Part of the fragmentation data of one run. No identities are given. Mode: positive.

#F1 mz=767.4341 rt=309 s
strong (>30%): 199.105 227.099 326.167 491.242
medium (5-30%): 217.129 228.101 245.121 265.150 298.174 448.781 471.215 473.231 492.244 635.365 635.864 728.473 729.478 735.365

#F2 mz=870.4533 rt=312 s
strong (>30%): 870.453
medium (5-30%): 861.933 862.953 863.459
weak (<5%): 129.099 136.073 169.127 183.145 197.125 226.153 338.131 749.917 750.418 820.426 860.949 861.436 862.438 864.962

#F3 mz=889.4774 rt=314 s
strong (>30%): 227.100 326.167 491.244 735.363
medium (5-30%): 199.105 217.130 228.102 245.125 265.150 298.172 471.218 492.247 521.797 570.287 570.322 736.364 756.905 806.400

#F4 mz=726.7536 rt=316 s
strong (>30%): 156.136 269.219 297.213
medium (5-30%): 86.095 136.072 157.138 183.147 211.141 231.168 292.125 298.217 421.167 441.302 460.277 461.277 588.330 717.371 718.376

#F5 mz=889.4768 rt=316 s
strong (>30%): 227.100 326.167 491.242
medium (5-30%): 199.105 217.130 245.124 265.152 298.173 408.173 471.219 492.243 521.805 570.281 735.363 736.360 756.901 806.400 806.938

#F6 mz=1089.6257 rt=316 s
strong (>30%): 156.136 269.218 297.214 421.166 460.276 588.329 717.373 718.373 1089.628
medium (5-30%): 157.138 258.102 292.127 298.220 324.225 441.300 477.303 589.333 913.494

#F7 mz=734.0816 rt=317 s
strong (>30%): 156.136
medium (5-30%): 86.095 120.079 157.142 199.101 211.143 227.101 231.166 258.109 269.218 292.124 297.215 326.165 460.272 717.375 734.074
weak (<5%): 159.090 683.854

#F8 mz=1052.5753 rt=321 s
strong (>30%): 227.102 326.167 491.245 492.249 735.361 736.360 806.398
medium (5-30%): 199.102 217.131 228.104 245.126 265.154 298.174 471.219 472.222 542.252 570.284 807.403

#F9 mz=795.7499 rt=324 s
strong (>30%): 200.136 228.129
medium (5-30%): 86.096 150.056 183.103 183.146 188.070 197.124 201.140 211.142 227.102 229.126 230.112 245.118 325.144 341.214 607.306 682.339

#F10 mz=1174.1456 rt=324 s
strong (>30%): 227.099 489.232 583.319 1071.540 1072.546
medium (5-30%): 263.139 312.189 340.184 341.214 455.261 490.234 491.231 541.290 584.315 881.500 922.484 935.543 1073.546

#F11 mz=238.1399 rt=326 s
strong (>30%): 136.110 178.121
medium (5-30%): 109.064 121.085 137.093 148.074 150.125 179.124 238.143
weak (<5%): 119.084

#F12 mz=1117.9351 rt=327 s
strong (>30%): 227.100 340.182 489.232 583.318 1071.543
medium (5-30%): 263.138 294.177 341.209 342.178 369.207 455.255 490.233 541.289 584.318 780.411 943.515 944.013 1072.537

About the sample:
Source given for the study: food metagenome
MS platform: maXis
Preparation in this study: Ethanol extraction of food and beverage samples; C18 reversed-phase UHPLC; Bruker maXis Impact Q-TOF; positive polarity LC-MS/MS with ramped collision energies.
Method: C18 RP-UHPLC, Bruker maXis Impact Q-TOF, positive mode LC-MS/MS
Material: food and beverage
Extract: ethanol
Title: Global Foodomics dataset 3500
